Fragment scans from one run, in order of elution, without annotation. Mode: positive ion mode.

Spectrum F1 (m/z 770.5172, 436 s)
767.7784   100%
768.0281   93%
768.2803   58%
767.5293   53%
753.2669   40%
768.5303   35%
753.5174   33%
753.0176   29%
753.7711   25%
768.7820   15%
754.0240   14%
685.4396   8%
767.2806   8%
754.2674   5%
686.4429   4%

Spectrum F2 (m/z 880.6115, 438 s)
880.6144   100%
541.1182   29%
433.0706   16%
542.1150   12%
543.1152   11%
359.0482   10%
878.0930   8%
767.7871   7%
877.5681   7%
371.2332   7%
699.9761   7%
840.8292   7%
467.3057   6%
869.5959   6%
525.8510   6%
554.3668   6%
869.3519   6%
816.0645   6%

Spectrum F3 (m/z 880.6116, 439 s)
880.6122   100%
541.1193   28%
543.1197   13%
359.0471   12%
467.0941   12%
542.1172   11%
496.3259   7%
877.5930   7%
837.5750   7%
840.5873   6%
433.0687   6%
767.7751   6%
877.1177   6%
837.8304   6%
840.8274   5%
753.2739   5%
862.8336   5%
877.8409   5%

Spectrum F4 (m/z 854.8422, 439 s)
854.8425   100%
851.8380   25%
815.5570   19%
852.3354   19%
840.5764   17%
837.3247   15%
852.0736   15%
851.5822   15%
837.8224   14%
753.5162   12%
815.3212   12%
852.5759   11%
837.5676   11%
837.0717   11%
371.2403   11%
699.4795   10%
473.9749   9%
815.0623   9%

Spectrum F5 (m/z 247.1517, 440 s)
124.0611   100%
148.0636   20%
107.0335   15%
165.0913   5%
83.0280   4%

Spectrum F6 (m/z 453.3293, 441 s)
187.0169   100%
188.0204   14%
453.3323   10%
205.0296   6%
104.9652   5%
451.2520   5%

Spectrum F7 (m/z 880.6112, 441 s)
880.6129   100%
541.1169   37%
542.1239   22%
543.1173   17%
359.0494   14%
467.0981   14%
840.5760   9%
468.0993   8%
877.5923   8%
433.0685   7%
117.0644   7%
554.3665   7%
862.8317   7%
434.0670   7%
438.2837   7%
753.2619   6%
544.1146   6%
877.8527   6%

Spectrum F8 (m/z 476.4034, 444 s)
476.4041   100%
90.9450   14%
184.8677   8%
175.0137   7%
104.9639   6%
186.9759   5%
248.1855   4%
473.3396   4%
176.0460   4%
323.1497   4%

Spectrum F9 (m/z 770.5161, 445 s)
768.0284   100%
767.7772   98%
768.2801   64%
767.5287   54%
753.2670   43%
768.5280   42%
753.5183   41%
753.7673   29%
753.0180   28%
768.7814   18%
754.0205   9%
754.2710   6%
767.2710   4%
685.4336   4%

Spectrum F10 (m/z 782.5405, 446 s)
767.7795   100%
782.5402   92%
768.0250   89%
779.2887   85%
778.7871   76%
779.0365   64%
779.5387   52%
767.5263   45%
768.2789   43%
753.2696   35%
768.5304   25%
753.0172   22%
779.7868   20%
753.5203   15%
764.5303   15%
753.7699   13%
764.2825   12%
778.5234   11%

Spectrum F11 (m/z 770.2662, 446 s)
767.7803   100%
768.0291   88%
767.5270   60%
768.2799   58%
753.2692   39%
753.5183   33%
768.5303   28%
753.0189   22%
753.7720   19%
754.0196   13%
768.1163   4%
685.4344   4%
754.2730   4%

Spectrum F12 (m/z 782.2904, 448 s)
782.2920   100%
779.0354   97%
767.7759   89%
778.7864   85%
779.2869   68%
768.0272   65%
768.2810   64%
767.5251   52%
779.5340   49%
753.2681   45%
778.5335   43%
753.5177   31%
768.5289   27%
779.7900   20%
764.7709   16%
753.7695   16%
768.7836   13%
764.2641   12%

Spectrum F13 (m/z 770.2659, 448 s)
767.7783   100%
768.0302   90%
767.5289   57%
768.2805   51%
753.2679   39%
753.5219   33%
768.5295   32%
753.0173   24%
753.7691   22%
754.0204   14%
754.2687   6%
767.2672   5%
685.4360   5%
767.0157   4%

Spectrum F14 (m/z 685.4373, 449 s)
685.4365   100%
519.2629   2%
172.9580   1%
520.2576   1%
214.9491   1%
240.9534   1%
683.5920   1%
184.8681   1%
682.4983   1%
186.9799   1%
553.3331   1%
237.0972   1%
683.5547   1%
104.9634   1%
407.2951   1%
156.9672   1%
666.2006   1%

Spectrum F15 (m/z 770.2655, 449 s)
767.7787   100%
768.0290   96%
768.2804   67%
767.5289   66%
753.2682   38%
753.5181   38%
768.5295   34%
753.7709   25%
753.0169   20%
754.0198   10%
767.2759   6%
754.2693   6%
767.0152   4%
685.4372   4%
766.5532   4%

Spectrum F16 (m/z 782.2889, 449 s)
768.0309   100%
779.0373   97%
767.7764   96%
782.2887   93%
778.7850   69%
779.2885   63%
767.5277   60%
778.5312   58%
768.2809   55%
779.5347   42%
753.5174   29%
753.2709   24%
753.0161   22%
768.5312   20%
764.5285   18%
764.0235   17%
764.2778   17%
779.7933   13%

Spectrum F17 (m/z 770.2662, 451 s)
767.7791   100%
768.0290   94%
767.5294   65%
768.2792   58%
768.5316   39%
753.2684   39%
753.5196   32%
753.0169   24%
753.7684   23%
754.0198   12%
767.2708   7%
685.4347   6%
754.2715   6%
766.5499   5%

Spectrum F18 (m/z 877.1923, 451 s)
541.1178   100%
542.1180   50%
543.1154   40%
467.0975   33%
359.0484   28%
433.0694   28%
468.0997   15%
615.1403   10%
544.1155   10%
360.0494   9%
616.1422   8%
469.0962   8%
434.0701   7%
435.0684   7%
617.1392   6%
211.0012   5%
361.0449   4%
285.0258   4%

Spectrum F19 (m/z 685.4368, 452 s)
685.4370   100%
519.2568   1%
172.9558   1%
683.5457   1%
104.9636   1%
520.2706   1%
176.0463   1%
683.4395   1%
666.2117   1%

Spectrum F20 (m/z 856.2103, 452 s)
856.2101   100%
854.5924   15%
837.5743   5%
357.0616   4%
355.0604   3%
356.0591   3%
837.3318   3%
837.8217   3%
299.0517   3%
840.3309   3%
840.5720   2%
361.0212   2%
840.8309   2%
358.0629   2%
301.0482   2%
371.0921   2%
815.5640   2%
837.0673   2%

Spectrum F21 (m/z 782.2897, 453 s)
778.7859   100%
782.2921   89%
767.7781   87%
779.0359   84%
768.0283   83%
779.2838   65%
767.5277   48%
779.5328   36%
768.2812   34%
778.5301   34%
753.2621   31%
768.5287   30%
753.0188   22%
753.5211   18%
764.5211   16%
753.7738   13%
764.2741   13%
780.0297   12%

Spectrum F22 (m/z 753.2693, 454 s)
753.2683   100%
685.4368   9%
750.2535   4%
750.5074   4%
751.5050   3%
686.4411   3%
641.9357   3%
438.2798   3%
554.3713   2%
525.8574   2%
612.4135   2%
750.0167   2%
409.2589   2%
435.2807   2%
737.5068   2%
496.3206   2%
525.3452   2%
699.4820   2%

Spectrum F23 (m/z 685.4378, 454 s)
685.4377   100%
647.3611   3%
519.2573   2%
648.3681   2%
683.5612   1%
90.9463   1%
176.0444   1%
682.4208   1%
104.9666   1%

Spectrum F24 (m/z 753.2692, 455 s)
753.2682   100%
685.4397   8%
750.5082   6%
750.2620   4%
496.3257   4%
686.4385   3%
409.2622   3%
438.2827   3%
467.3084   3%
612.4103   3%
519.2614   3%
554.3704   2%
641.4309   2%
699.9725   2%
750.0148   2%
496.8296   2%
380.2407   2%
525.3508   2%

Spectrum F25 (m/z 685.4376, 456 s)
685.4378   100%
647.3660   6%
648.3651   2%
519.2610   1%
176.0463   1%
683.3459   1%
172.9586   1%
184.8683   1%
186.9766   1%
683.4479   1%
214.9543   1%
520.2536   1%
645.3413   1%

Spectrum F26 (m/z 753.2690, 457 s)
753.2687   100%
685.4347   8%
750.2590   5%
750.5132   5%
750.0027   4%
496.3266   4%
699.9836   3%
467.3040   3%
554.3731   3%
699.4758   3%
438.2815   3%
583.3892   3%
612.4154   3%
686.4440   3%
519.2608   3%
554.8702   3%
525.3458   3%
415.9336   3%

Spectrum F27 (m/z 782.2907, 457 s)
779.0370   100%
767.7766   99%
782.2881   98%
778.7840   98%
768.0285   80%
779.2890   58%
767.5261   49%
768.2786   44%
779.5383   40%
778.5343   34%
753.2681   31%
768.5283   30%
753.5161   22%
779.7833   17%
753.7737   15%
753.0146   15%
768.7932   9%
158.1334   9%

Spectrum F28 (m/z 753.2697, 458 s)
753.2684   100%
685.4330   5%
750.2642   4%
750.7597   3%
409.2599   3%
750.5058   3%
670.4589   3%
473.9772   3%
380.2354   2%
583.3895   2%
751.0087   2%
739.4961   2%
525.3475   2%
750.9089   2%
554.8747   2%
699.9780   2%
493.3295   2%
641.4319   2%

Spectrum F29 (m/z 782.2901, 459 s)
782.2891   100%
779.0357   93%
768.0308   69%
767.7800   65%
778.7852   60%
779.2857   58%
767.5288   38%
778.5325   34%
768.2833   33%
779.5349   31%
768.5339   26%
753.2681   25%
753.0172   16%
779.7855   15%
647.3674   15%
753.5142   14%
764.2717   10%
768.7838   8%

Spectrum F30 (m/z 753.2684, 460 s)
753.2679   100%
685.4393   7%
438.2828   4%
750.5061   4%
686.4419   4%
409.2594   3%
641.4316   3%
583.3895   3%
750.2607   3%
750.7056   3%
612.4128   3%
525.3445   2%
699.4754   2%
750.0134   2%
728.4931   2%
380.2400   2%
467.3000   2%
435.2812   2%

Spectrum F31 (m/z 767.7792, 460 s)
767.7795   100%
753.2678   40%
753.5204   38%
753.7691   25%
753.0185   25%
754.0223   15%
764.5289   13%
764.7823   9%
764.2761   8%
754.2641   4%
685.4388   4%
765.0233   4%
493.6605   4%
765.1216   3%
554.3681   3%
583.8959   3%
525.3487   3%
765.5073   3%

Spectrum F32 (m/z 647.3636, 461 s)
647.3638   100%
273.1661   10%
499.3670   5%
500.3755   2%
608.4186   2%
274.1700   2%
186.9757   2%
645.4977   1%
609.4313   1%
104.9649   1%
240.9528   1%
90.9472   1%
172.9598   1%
291.1861   1%
563.4737   1%
271.1552   1%
160.9978   1%
459.2101   1%

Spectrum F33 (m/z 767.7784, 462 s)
767.7786   100%
753.5192   39%
753.2662   39%
753.7679   30%
753.0159   29%
754.0215   19%
764.5241   19%
764.2747   8%
764.7715   5%
765.5160   5%
754.2723   5%
554.3687   5%
473.9769   4%
438.2864   4%
765.7111   4%
764.7212   4%
765.2768   4%
685.4453   4%

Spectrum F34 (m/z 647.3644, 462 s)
647.3629   100%
608.4175   9%
273.1653   9%
499.3689   5%
274.1708   3%
645.5538   2%
186.9761   2%
271.1531   2%
500.3719   2%
609.4322   1%
585.5282   1%
90.9479   1%
645.3709   1%
645.4235   1%
200.9334   1%
176.0457   1%
184.8714   1%
645.5076   1%

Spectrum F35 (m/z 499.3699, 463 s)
273.1660   100%
104.9631   15%
274.1706   11%
271.1503   11%
430.3636   8%
499.3661   7%
186.9753   6%
172.9590   5%
497.2723   5%
364.3089   4%

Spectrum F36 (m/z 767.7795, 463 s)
767.7789   100%
753.2670   43%
753.5195   38%
753.7689   27%
753.0151   27%
754.0186   14%
764.5250   13%
764.7765   6%
685.4410   6%
764.2743   6%
765.0297   5%
754.2699   4%
493.3247   4%
765.5132   3%
554.3646   3%
438.2833   3%
435.2789   3%
525.3474   3%

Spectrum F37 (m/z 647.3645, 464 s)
647.3629   100%
608.4186   14%
609.4252   6%
645.5086   4%
104.9647   3%
186.9760   3%
644.5164   3%
176.0465   2%
172.9576   2%
228.9650   2%
273.1685   2%
585.5422   1%
90.9450   1%
210.0304   1%
279.1193   1%

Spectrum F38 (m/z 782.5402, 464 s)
782.5399   100%
767.7808   81%
779.0378   80%
768.0297   73%
779.2876   65%
778.7870   65%
768.2816   58%
767.5294   57%
780.5621   54%
779.5382   34%
768.5303   27%
753.2703   25%
753.5222   16%
778.5374   16%
753.7667   15%
779.7891   15%
764.2683   14%
768.7866   11%

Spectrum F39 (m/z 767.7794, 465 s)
767.7797   100%
753.2692   49%
753.5182   46%
753.0181   28%
753.7664   22%
754.0237   16%
764.5236   14%
764.7715   7%
685.4432   7%
764.2770   6%
765.0286   5%
754.2756   5%
686.4457   4%
765.5175   4%
473.9748   4%
670.4554   4%
532.0189   3%
409.2654   3%

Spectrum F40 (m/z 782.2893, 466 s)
782.2897   100%
779.0380   95%
767.7783   83%
778.7873   82%
768.0273   76%
768.2831   60%
779.2887   57%
767.5286   46%
779.5373   39%
778.5355   37%
780.5656   37%
753.5247   24%
768.5328   22%
753.2692   22%
779.7853   16%
753.0179   11%
753.7698   11%
764.5306   10%

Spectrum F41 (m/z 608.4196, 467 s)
608.4197   100%
240.9525   3%
172.9565   3%
104.9648   3%
254.9706   2%
176.0439   2%
186.9756   2%
605.4168   2%
299.1842   2%
323.1489   2%
175.0099   1%
605.5276   1%
471.3044   1%
132.9631   1%

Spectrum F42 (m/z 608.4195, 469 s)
608.4200   100%
104.9646   3%
186.9730   2%
172.9588   2%
228.9655   2%
605.4638   2%
240.9517   2%
254.9682   1%
148.9028   1%
209.9254   1%
334.8750   1%
132.9621   1%

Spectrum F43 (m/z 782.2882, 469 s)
782.2912   100%
768.0285   97%
779.0349   92%
778.7861   91%
767.7800   91%
779.2884   70%
767.5281   59%
780.5595   44%
768.2811   44%
779.5358   41%
768.5296   33%
778.5372   31%
753.2672   29%
753.5213   23%
779.7891   16%
753.0226   15%
764.5197   14%
780.0435   10%

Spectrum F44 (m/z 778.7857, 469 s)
778.7872   100%
767.7779   34%
767.5277   17%
777.1229   16%
768.0295   15%
776.3258   12%
764.7688   12%
768.2794   11%
776.9301   11%
768.5302   11%
775.5156   11%
776.2821   10%
776.0231   10%
775.7857   10%
757.5151   10%
764.0285   9%
389.2415   9%
473.9767   8%

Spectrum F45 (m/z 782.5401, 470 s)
767.7787   100%
782.5423   94%
768.0315   68%
778.7854   66%
779.0383   66%
767.5253   54%
768.2789   54%
779.2846   53%
768.5272   34%
779.5356   30%
780.5634   29%
753.2682   25%
753.5184   21%
753.0178   19%
778.5322   12%
779.7870   10%
768.7804   10%
451.2632   8%

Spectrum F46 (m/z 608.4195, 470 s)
608.4188   100%
172.9573   3%
104.9640   2%
240.9528   2%
606.4358   2%
605.3870   2%
228.9692   2%
605.4348   2%
254.9706   2%
166.9891   2%
186.9752   2%

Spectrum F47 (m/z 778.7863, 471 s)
778.7894   100%
767.5295   31%
767.7836   27%
768.0281   19%
777.1299   17%
775.5179   17%
776.0283   16%
679.4580   14%
99.0506   13%
525.3479   13%
776.5322   12%
776.9194   12%
116.1172   12%
612.4128   12%
775.7816   11%
768.2764   11%
415.9316   11%
409.2612   10%

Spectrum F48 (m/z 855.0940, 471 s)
855.0910   100%
851.8306   23%
767.7777   18%
837.3253   16%
852.5859   15%
837.5773   15%
840.5845   14%
852.3444   14%
851.5781   13%
767.5251   13%
852.0870   12%
815.5500   12%
570.7165   10%
841.0822   10%
841.3322   9%
838.0828   9%
840.3314   8%
768.0284   8%

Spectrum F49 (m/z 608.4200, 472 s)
608.4197   100%
104.9626   5%
585.5297   4%
172.9603   3%
186.9723   3%
606.4297   3%
605.4214   2%
193.0639   2%
156.9669   2%
214.9490   2%
226.9362   2%
254.9639   2%
605.5363   2%
158.9409   2%

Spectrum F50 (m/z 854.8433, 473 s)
854.8439   100%
852.3355   30%
851.8318   21%
852.0839   21%
837.3290   19%
852.5818   16%
767.7824   16%
851.5919   14%
815.3098   13%
815.5605   13%
840.5812   13%
837.5646   12%
837.8281   11%
837.0677   11%
815.0602   11%
768.0278   11%
435.2779   10%
525.3414   9%

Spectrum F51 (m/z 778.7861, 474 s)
778.7839   100%
767.5339   27%
767.7709   27%
775.5212   13%
729.0027   11%
777.1195   11%
612.4120   11%
768.0242   10%
435.2791   9%
764.5160   9%
775.7766   9%
776.0189   9%
473.9812   8%
641.4390   8%
757.5178   8%
776.3199   8%
753.2666   8%
753.7651   8%

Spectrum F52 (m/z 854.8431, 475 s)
854.8430   100%
837.3243   17%
852.0815   14%
851.5755   13%
840.3309   12%
851.8423   12%
840.5787   11%
852.5792   10%
852.3405   10%
767.7742   9%
768.0281   9%
816.0579   8%
767.5234   8%
837.5805   8%
841.0904   8%
815.8079   8%
837.8322   8%
815.5603   7%

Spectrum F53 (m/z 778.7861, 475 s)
778.7842   100%
767.7773   31%
767.5275   19%
768.0353   18%
467.3057   17%
764.5205   17%
775.5362   16%
768.2721   12%
777.1265   12%
776.0267   11%
776.5325   11%
313.1871   10%
116.1169   9%
493.6602   9%
670.4563   9%
776.9200   9%
496.3282   9%
776.7188   8%

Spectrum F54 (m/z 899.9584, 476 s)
899.9603   100%
855.0941   31%
854.8393   26%
880.6126   19%
880.9568   14%
898.3659   12%
896.1216   12%
869.6025   11%
855.3484   10%
896.5994   10%
898.1251   9%
855.5967   9%
172.9611   8%
753.0174   8%
884.3641   7%
855.8500   7%
896.3565   7%
883.8669   7%

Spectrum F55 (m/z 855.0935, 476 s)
855.0907   100%
852.5809   19%
852.0784   19%
852.3403   19%
851.8317   16%
768.0330   16%
837.3275   15%
837.5631   14%
815.5608   14%
851.7637   13%
840.5854   13%
851.5883   11%
551.6976   9%
782.2953   9%
840.8405   9%
853.5818   9%
753.2690   9%
837.8217   9%

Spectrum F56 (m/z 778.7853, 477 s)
778.7827   100%
767.7778   28%
767.5274   18%
775.7772   13%
775.5261   11%
768.0251   10%
777.1212   10%
776.0245   10%
776.2668   9%
583.3992   8%
438.2840   8%
753.7654   7%
612.4167   7%
753.2697   7%
753.0065   7%
380.2397   7%
496.3216   7%
532.3452   7%

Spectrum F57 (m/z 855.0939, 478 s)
855.0992   100%
852.0840   26%
837.5765   17%
851.5823   16%
837.3253   16%
851.8329   12%
852.5892   12%
852.2695   10%
815.3065   10%
852.3442   10%
853.5858   9%
767.7755   9%
853.0737   9%
840.5857   9%
409.2607   8%
815.5538   8%
837.0815   7%
840.8320   7%

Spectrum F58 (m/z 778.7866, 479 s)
778.7870   100%
767.7808   26%
767.5265   12%
768.0331   12%
775.5318   10%
525.3448   9%
612.4132   8%
775.7736   8%
467.3028   8%
764.5255   8%
728.9998   8%
525.8569   7%
776.0338   7%
764.2761   7%
641.4316   7%
753.2670   6%
776.7242   6%
777.1021   6%

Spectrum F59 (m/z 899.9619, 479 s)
899.9609   100%
855.0931   31%
854.8411   24%
855.3468   18%
854.5906   15%
898.3717   14%
880.6106   14%
896.1127   12%
855.5952   12%
869.3605   9%
880.3563   9%
880.2793   9%
896.3641   9%
883.8585   8%
885.3514   7%
896.6064   7%
880.9481   7%
898.1224   7%

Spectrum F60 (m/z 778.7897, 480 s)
778.7870   100%
767.7811   26%
767.5289   20%
777.1171   14%
641.4357   11%
776.0195   10%
496.3315   9%
775.7772   8%
775.5259   8%
525.3449   8%
467.3015   8%
764.9228   8%
776.3222   8%
764.5323   8%
438.2793   7%
768.0325   7%
776.5498   7%
554.3704   7%

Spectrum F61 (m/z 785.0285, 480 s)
782.5406   100%
782.2918   93%
767.7797   68%
768.0332   68%
782.0401   65%
782.7944   62%
767.5305   41%
783.0430   37%
768.2793   36%
768.5328   27%
753.5217   20%
753.2692   18%
783.2897   14%
753.0189   10%
768.7856   8%
781.9425   7%
753.7727   7%
754.0226   7%

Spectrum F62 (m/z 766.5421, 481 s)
753.2688   100%
753.5189   87%
753.0194   61%
753.7718   45%
764.5305   33%
764.2704   32%
754.0246   31%
764.7774   24%
685.4384   21%
554.3720   16%
765.0302   14%
764.0251   13%
438.2811   12%
763.5188   12%
764.1843   11%
525.3558   11%
496.3264   10%
380.2402   10%

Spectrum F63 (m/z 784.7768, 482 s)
782.2899   100%
782.5390   94%
768.0294   58%
782.7890   57%
767.7786   55%
782.0416   54%
768.2792   38%
767.5254   32%
783.0433   26%
768.5266   21%
753.5184   15%
753.2682   13%
753.7725   10%
753.0171   9%
781.7409   9%
781.7877   8%
768.7786   6%
781.5257   6%

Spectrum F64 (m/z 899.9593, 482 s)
899.9574   100%
855.0910   37%
855.5963   25%
854.8446   25%
855.3450   21%
854.5928   16%
898.3718   15%
753.2653   10%
896.1093   10%
896.6153   9%
880.3625   8%
880.8658   8%
880.9485   8%
896.3627   8%
467.3037   8%
880.6081   7%
881.2797   7%
855.8466   7%

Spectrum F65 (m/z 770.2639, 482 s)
767.7788   100%
768.0291   88%
767.5273   58%
768.2805   58%
768.5311   30%
753.2670   22%
753.5206   20%
753.0182   15%
753.7707   12%
754.0208   8%
685.4367   5%
767.2732   4%

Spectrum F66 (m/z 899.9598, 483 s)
899.9580   100%
854.8396   28%
855.3440   25%
855.0981   24%
854.5914   17%
898.3713   14%
880.6188   13%
855.8530   10%
896.6264   8%
883.8606   7%
896.1147   7%
898.1215   7%
863.0917   7%
753.2758   6%
896.3737   6%
880.9584   6%
865.5945   6%
885.1268   6%

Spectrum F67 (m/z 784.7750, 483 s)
782.5389   100%
782.2886   91%
782.7921   58%
782.0407   54%
768.0301   52%
767.7753   46%
767.5262   36%
768.2780   35%
783.0420   35%
768.5305   20%
781.5391   15%
753.7699   10%
753.5128   10%
753.2643   10%
768.7820   10%
781.7811   8%
753.0171   8%
781.7397   6%

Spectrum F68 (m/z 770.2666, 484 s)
767.7780   100%
768.0287   88%
768.2797   58%
767.5269   53%
768.5306   32%
753.2657   21%
753.5198   21%
753.0175   15%
753.7714   12%
754.0207   8%
767.2730   4%

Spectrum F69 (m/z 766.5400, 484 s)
753.2659   100%
753.5206   91%
753.0167   71%
753.7675   61%
764.5264   51%
685.4380   31%
754.0199   25%
764.2759   21%
764.7777   20%
765.0269   18%
754.2712   17%
525.3455   12%
686.4390   11%
728.4926   11%
612.4131   11%
764.0240   10%
473.9740   10%
583.8870   9%

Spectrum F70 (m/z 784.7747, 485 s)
782.5389   100%
782.2888   98%
782.0393   58%
782.7910   55%
767.7787   51%
768.0296   46%
768.2797   38%
767.5304   34%
783.0421   31%
768.5308   20%
753.2650   11%
781.5367   10%
768.7839   8%
753.7684   8%
753.0206   7%
753.5267   6%
754.0209   6%
781.7799   5%

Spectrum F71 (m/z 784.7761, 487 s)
782.2894   100%
782.5397   94%
782.7901   66%
782.0380   63%
768.0277   57%
767.7785   53%
768.2817   36%
783.0426   34%
767.5279   30%
768.5334   27%
753.2659   16%
753.5183   15%
753.0208   10%
768.7758   8%
781.5346   8%
753.7662   6%
781.7807   6%
781.7292   5%

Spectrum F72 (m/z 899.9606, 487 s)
899.9580   100%
855.0912   21%
854.8436   21%
855.3438   14%
854.5920   13%
855.5938   10%
880.6027   8%
767.7834   7%
896.3639   7%
898.3812   6%
883.8624   6%
896.1027   6%
884.5970   6%
896.5903   6%
496.3236   6%
897.6064   6%
898.1199   5%
896.8719   5%

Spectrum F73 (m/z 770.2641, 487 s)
767.7783   100%
768.0300   85%
768.2809   64%
767.5266   55%
768.5313   34%
753.5179   21%
753.2686   20%
753.0165   14%
753.7688   12%
754.0198   6%

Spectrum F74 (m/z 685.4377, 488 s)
685.4366   100%
683.4213   1%

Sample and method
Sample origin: Paenibacillus
Mass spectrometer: impact HD
Study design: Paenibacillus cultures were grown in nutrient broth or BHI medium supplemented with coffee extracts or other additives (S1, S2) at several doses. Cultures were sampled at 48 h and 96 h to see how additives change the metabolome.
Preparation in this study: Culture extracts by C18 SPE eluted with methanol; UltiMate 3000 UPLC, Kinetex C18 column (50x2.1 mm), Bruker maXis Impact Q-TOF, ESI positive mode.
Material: bacterial culture extract
Time: 48 h
Medium: Nutrient Broth
Project: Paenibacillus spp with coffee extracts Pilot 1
